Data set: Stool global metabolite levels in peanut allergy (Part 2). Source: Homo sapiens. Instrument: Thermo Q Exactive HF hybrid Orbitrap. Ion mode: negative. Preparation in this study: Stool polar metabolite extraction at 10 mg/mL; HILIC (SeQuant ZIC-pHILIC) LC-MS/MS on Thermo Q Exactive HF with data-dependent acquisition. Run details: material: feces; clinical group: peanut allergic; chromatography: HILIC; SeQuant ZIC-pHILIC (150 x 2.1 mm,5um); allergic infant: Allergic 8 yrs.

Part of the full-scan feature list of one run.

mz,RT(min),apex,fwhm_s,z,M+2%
258.0979,7.05,6.7e4,39,-,-
200.0559,7.05,6.6e4,40,-,-
261.1605,7.05,6.6e4,35,-,-
121.5589,7.05,6.6e4,9,-,-
159.7547,7.05,6.5e4,20,-,-
136.4071,7.05,6.3e4,28,-,-
174.0400,7.05,6.3e4,39,-,-
201.0396,7.05,5.8e4,20,-,-
145.0499,7.05,5.8e4,15,-,-
158.0940,7.05,5.2e4,17,-,-
161.0814,7.05,5.2e4,25,-,-
635.3077,7.05,5.1e4,46,-,-
116.0707,7.05,5.0e4,20,-,-
164.5706,7.05,4.9e4,15,-,-
231.0982,7.05,4.7e4,12,-,-
72.9920,7.05,4.6e4,20,-,-
88.0392,7.05,4.6e4,28,-,-
170.0940,7.05,4.5e4,15,-,-
83.0127,7.05,4.5e4,10,-,-
173.0948,7.05,4.4e4,14,-,-
220.0820,7.05,4.3e4,12,-,-
437.2546,7.05,4.2e4,23,-,-
288.1086,7.05,4.1e4,15,-,-
131.0342,7.05,4.0e4,12,-,-
161.0450,7.07,1.8e5,44,-,-
117.0547,7.07,1.4e5,12,-,-
176.0557,7.07,1.4e5,26,-,-
214.0715,7.07,1.1e5,26,-,-
253.0825,7.07,9.3e4,20,-,-
263.0770,7.07,7.8e4,28,-,-
153.0220,7.07,6.8e4,6,-,-
275.0772,7.07,6.7e4,15,-,-
172.0244,7.07,6.7e4,21,-,-
154.0866,7.07,6.1e4,40,-,-
80.0105,7.07,6.1e4,14,-,-
238.1081,7.07,5.9e4,19,-,-
272.1138,7.07,5.0e4,31,-,-
182.0451,7.07,4.9e4,26,-,-
174.9851,7.07,4.4e4,13,-,-
255.0874,7.07,4.4e4,20,-,-
170.0452,7.07,4.2e4,29,-,-
268.0824,7.07,4.0e4,18,-,-
679.3019,7.07,4.0e4,29,-,-
89.0078,7.10,1.8e5,8,-,-
163.0229,7.10,1.4e5,13,-,-
263.1399,7.10,1.1e5,20,-,-
228.0874,7.10,1.0e5,31,-,-
171.0655,7.10,7.8e4,35,-,-
231.0869,7.10,7.4e4,39,-,-
189.5870,7.10,7.4e4,11,-,-
181.0611,7.10,7.4e4,29,-,-
457.1924,7.10,6.6e4,21,-,-
177.0761,7.10,6.5e4,23,-,-
259.1182,7.10,6.4e4,20,-,-
199.1696,7.10,6.4e4,52,-,-
76.9689,7.10,4.7e4,16,-,-
313.1397,7.10,4.3e4,25,-,-
258.0519,7.10,4.1e4,11,-,-
326.1243,7.10,4.0e4,8,-,-
292.1398,7.10,4.0e4,15,-,-
164.1094,7.13,2.7e5,7,-,-
235.0819,7.13,2.3e5,106,-,-
189.0400,7.13,1.5e5,25,-,-
163.0986,7.13,1.3e5,11,-,-
214.1203,7.13,7.6e4,21,-,-
116.9276,7.13,7.2e4,14,-,-
211.0275,7.13,7.1e4,40,-,-
251.1034,7.13,6.8e4,16,-,-
274.1294,7.13,6.4e4,20,-,-
149.0271,7.13,5.5e4,15,-,-
208.0973,7.13,4.8e4,23,-,-
261.0613,7.13,4.7e4,31,-,-
129.0912,7.13,4.7e4,77,-,-
286.0927,7.13,4.6e4,17,-,-
260.0775,7.13,4.4e4,17,-,-
225.1128,7.13,4.4e4,14,-,-
331.1032,7.13,4.0e4,16,-,-
158.0452,7.16,8.1e4,34,-,-
115.0392,7.16,6.5e4,34,-,-
155.7545,7.16,6.1e4,20,-,-
128.0345,7.16,5.0e4,20,-,-
429.2488,7.16,4.9e4,16,-,-
140.9678,7.18,2.3e5,16,-,-
117.0548,7.18,1.3e5,11,-,-
101.0233,7.18,7.0e4,20,-,-
147.0444,7.18,6.6e4,6,-,-
131.0599,7.18,5.1e4,11,-,-
212.4381,7.18,4.9e4,17,-,-
134.0652,7.18,4.8e4,37,-,-
87.0076,7.18,4.7e4,30,-,-
116.0707,7.18,4.2e4,11,-,-
637.3236,7.21,2.3e5,31,1,9
151.0394,7.21,1.5e5,23,-,-
129.0730,7.21,9.9e4,21,-,-
243.0506,7.21,6.2e4,20,-,-
167.0578,7.21,6.0e4,10,-,-
80.0106,7.21,5.1e4,27,-,-
123.9012,7.21,4.9e4,18,-,-
361.1132,7.21,4.0e4,11,-,-
89.0387,7.23,2.1e5,17,-,-
